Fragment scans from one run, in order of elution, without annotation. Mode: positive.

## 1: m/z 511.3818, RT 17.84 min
(503.7111, 39),(495.3753, 97),(493.3017, 65)
(492.3984, 29),(491.9171, 41),(474.8970, 24)
(470.1085, 57),(469.1226, 22),(468.1773, 46)
(467.1769, 93),(465.9142, 23),(465.1394, 22)
(451.4482, 30),(450.3753, 45),(449.1156, 24)
(428.2728, 34),(423.2793, 35),(399.0663, 27)
(392.3674, 38),(386.1604, 29),(379.3562, 35)
(378.3045, 24),(353.7411, 24),(339.3044, 29)
(327.2076, 100),(303.1476, 37),(283.2128, 48)
(256.1417, 34)

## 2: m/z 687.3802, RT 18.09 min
(685.2938, 18),(674.6157, 13),(669.6506, 20)
(669.2790, 30),(668.3726, 58),(667.8138, 18)
(667.5724, 33),(650.3854, 38),(645.4693, 12)
(643.3104, 100),(640.4752, 21),(640.2557, 75)
(639.4446, 12),(625.3671, 11),(599.4037, 11)
(599.2334, 14),(598.6787, 15),(581.2339, 24)
(576.2449, 10),(555.0775, 17),(549.6786, 12)
(547.3778, 21),(543.0845, 13),(537.2471, 13)
(517.2720, 12),(430.0029, 31),(389.0529, 10)
(210.1668, 10)

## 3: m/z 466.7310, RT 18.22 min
(465.1309, 100),(464.8028, 39),(464.4705, 76)
(464.1915, 26),(463.4604, 29),(462.9539, 93)
(462.2746, 44),(462.0296, 34),(458.8355, 26)
(455.9227, 46),(447.2588, 56),(441.9798, 25)
(425.1813, 36),(423.1962, 33),(420.2291, 23)
(418.9763, 34),(388.2717, 23),(386.2747, 55)
(385.1833, 27),(352.1780, 27)

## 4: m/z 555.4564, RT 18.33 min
(553.6613, 16),(553.0756, 15),(552.1157, 12)
(543.9285, 14),(539.3629, 40),(538.5992, 14)
(537.0939, 21),(536.4290, 18),(536.1907, 20)
(533.4747, 17),(533.0887, 12),(532.7595, 15)
(522.5532, 13),(512.1917, 18),(511.2292, 100)
(494.7539, 21),(493.2475, 34),(488.0942, 22)
(479.8988, 13),(469.6903, 23),(456.2853, 30)
(455.1773, 13),(450.2734, 14),(339.2094, 14)
(302.0532, 14),(300.2043, 15),(299.2663, 34)
(298.3035, 88)

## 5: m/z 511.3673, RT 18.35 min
(503.2407, 42),(502.2406, 29),(498.8650, 45)
(498.3661, 40),(496.0033, 84),(494.8135, 100)
(494.0546, 54),(493.1525, 81),(491.7253, 35)
(491.3163, 35),(490.4139, 29),(487.2130, 34)
(482.6712, 29),(477.0960, 27),(474.0116, 34)
(468.9834, 30),(467.2103, 74),(465.5141, 27)
(454.5531, 33),(449.1813, 35),(445.0531, 31)
(431.1752, 27),(413.1989, 39),(410.6947, 40)
(405.1584, 33),(379.1734, 33),(327.2132, 48)
(275.7406, 63)

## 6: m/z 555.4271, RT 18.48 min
(552.7329, 44),(547.4282, 40),(537.6951, 31)
(537.2344, 35),(532.3702, 35),(528.3915, 52)
(524.1255, 29),(517.3347, 30),(515.8162, 63)
(513.6110, 30),(513.1699, 39),(511.3664, 73)
(511.1373, 52),(506.0540, 53),(498.4297, 100)
(497.3045, 52),(493.1510, 67),(492.0176, 29)
(491.2587, 37),(490.7084, 32),(467.2138, 35)
(456.2096, 30),(455.1616, 30),(421.1518, 33)
(405.0651, 31),(361.7923, 63),(303.7304, 32)
(298.2269, 48)

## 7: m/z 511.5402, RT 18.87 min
(505.1638, 34),(503.9274, 66),(502.7099, 47)
(502.4577, 33),(500.5239, 24),(500.2147, 32)
(499.9247, 38),(496.9247, 37),(495.2693, 56)
(494.0923, 32),(493.7917, 24),(493.2166, 40)
(492.9557, 30),(492.2111, 35),(490.4448, 25)
(489.4276, 35),(485.4661, 28),(484.3517, 32)
(483.7296, 24),(482.7666, 39),(480.2097, 25)
(473.0131, 33),(467.2336, 100),(466.9535, 32)
(466.2754, 34),(453.2043, 28),(449.9486, 33)
(407.2720, 29)

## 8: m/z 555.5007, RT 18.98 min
(550.5485, 38),(545.0846, 43),(537.2266, 68)
(536.4467, 46),(534.1125, 46),(532.7955, 38)
(532.1072, 34),(531.5419, 25),(528.4641, 29)
(523.5693, 51),(513.0179, 23),(512.4666, 34)
(512.2234, 28),(511.1788, 100),(510.9644, 35)
(509.2554, 38),(493.2719, 74),(492.2370, 59)
(491.2616, 32),(490.3702, 41),(475.7420, 30)
(457.0509, 24),(424.3655, 23),(405.2019, 27)
(362.9011, 63),(361.8730, 38),(347.9922, 36)
(260.9937, 37)

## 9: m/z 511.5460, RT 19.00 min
(509.4251, 54),(508.8958, 56),(505.3240, 59)
(504.2082, 78),(503.7719, 50),(502.3961, 68)
(496.3806, 50),(493.7848, 47),(492.9059, 74)
(492.1298, 100),(491.3562, 57),(490.5465, 45)
(489.0206, 47),(487.1381, 55),(486.4828, 55)
(485.9786, 56),(483.6980, 56),(473.7627, 46)
(471.7822, 70),(470.9137, 54),(468.1252, 61)
(467.2219, 97),(455.1904, 52),(453.1483, 52)
(451.8512, 53),(449.2100, 68),(412.2641, 57)
(384.9159, 51)

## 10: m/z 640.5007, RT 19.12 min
(622.3057, 17),(613.7098, 9),(612.4459, 18)
(612.2152, 22),(604.6780, 5),(601.0217, 5)
(594.8970, 6),(528.1812, 10),(527.2651, 12)
(527.0842, 14),(445.0221, 7),(427.3810, 7)
(314.1679, 12),(214.1158, 50),(197.0847, 17)
(196.0688, 100),(186.0722, 10)

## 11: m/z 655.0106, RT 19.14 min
(649.6157, 7),(640.2969, 17),(628.3655, 6)
(626.2457, 26),(542.3147, 6),(541.1779, 12)
(540.6926, 11),(528.2635, 12),(527.1598, 40)
(494.7558, 14),(459.2844, 6),(445.1775, 6)
(442.1794, 6),(441.2260, 21),(414.1893, 11)
(357.9594, 6),(315.2300, 15),(314.1291, 12)
(228.8968, 9),(228.1015, 25),(215.1432, 9)
(214.0909, 36),(212.0229, 6),(211.0911, 15)
(210.0937, 100),(197.1257, 6),(196.0795, 77)
(186.0866, 10)

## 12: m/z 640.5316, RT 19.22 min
(622.8041, 7),(622.3220, 28),(613.2732, 8)
(612.1458, 12),(609.8352, 11),(605.7133, 10)
(605.4283, 7),(595.5935, 8),(579.3696, 13)
(570.5843, 8),(568.3655, 6),(528.2422, 9)
(527.2596, 56),(526.9988, 12),(513.3949, 15)
(445.2752, 5),(444.8625, 10),(429.2754, 7)
(427.3834, 5),(427.1096, 24),(314.2437, 10)
(269.1155, 6),(215.1914, 13),(214.0985, 98)
(197.1692, 20),(196.1060, 100),(185.8347, 6)
(180.9992, 6)

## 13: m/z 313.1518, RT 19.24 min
(311.0857, 14),(308.8379, 30),(303.1785, 26)
(297.7730, 19),(296.3375, 41),(295.1042, 100)
(293.1906, 50),(289.7056, 49),(288.7717, 10)
(284.1777, 19),(280.8968, 19),(257.2469, 28)
(238.0222, 12),(237.1087, 32),(227.0527, 11)
(214.1471, 15),(195.0218, 15),(178.0842, 17)
(166.9593, 15),(165.1025, 40),(164.8651, 11)
(154.0842, 16),(139.1529, 34),(137.1432, 50)
(125.0085, 36),(123.0948, 37),(115.0531, 16)
(109.0777, 35)

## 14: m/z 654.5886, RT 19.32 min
(640.9296, 9),(640.3562, 9),(630.5369, 7)
(626.4550, 9),(626.2231, 20),(621.3402, 9)
(617.9280, 9),(609.6026, 13),(608.7417, 8)
(606.2094, 9),(574.7720, 7),(542.3022, 10)
(541.2621, 30),(537.0532, 8),(536.3680, 6)
(528.2554, 14),(527.3012, 11),(527.1556, 11)
(441.1572, 24),(428.4279, 10),(228.0632, 23)
(215.0783, 9),(214.0854, 37),(211.1701, 14)
(210.2256, 14),(210.0886, 81),(200.1326, 11)
(196.1106, 100)

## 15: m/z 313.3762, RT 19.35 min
(296.3105, 74),(295.0688, 35),(294.1452, 62)
(290.7100, 50),(289.8502, 54),(283.7406, 45)
(272.7333, 65),(268.0013, 45),(267.2722, 27)
(254.1156, 28),(252.8044, 90),(251.9254, 77)
(242.0532, 50),(239.1834, 62),(238.0837, 19)
(228.2090, 22),(221.1185, 63),(219.1612, 76)
(214.1456, 61),(197.0843, 100),(195.1339, 46)
(178.0222, 37),(157.1154, 42),(155.0214, 18)
(141.1471, 36),(109.0785, 98),(108.0529, 49)
(107.1465, 42)

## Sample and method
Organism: Fungi
Acquired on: amaZon X
Preparation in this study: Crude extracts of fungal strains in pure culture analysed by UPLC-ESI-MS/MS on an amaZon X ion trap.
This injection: material: crude extract of pure fungal culture; setting: root endosphere isolate; method: UPLC-ESI-MS/MS, amaZon X
Dataset: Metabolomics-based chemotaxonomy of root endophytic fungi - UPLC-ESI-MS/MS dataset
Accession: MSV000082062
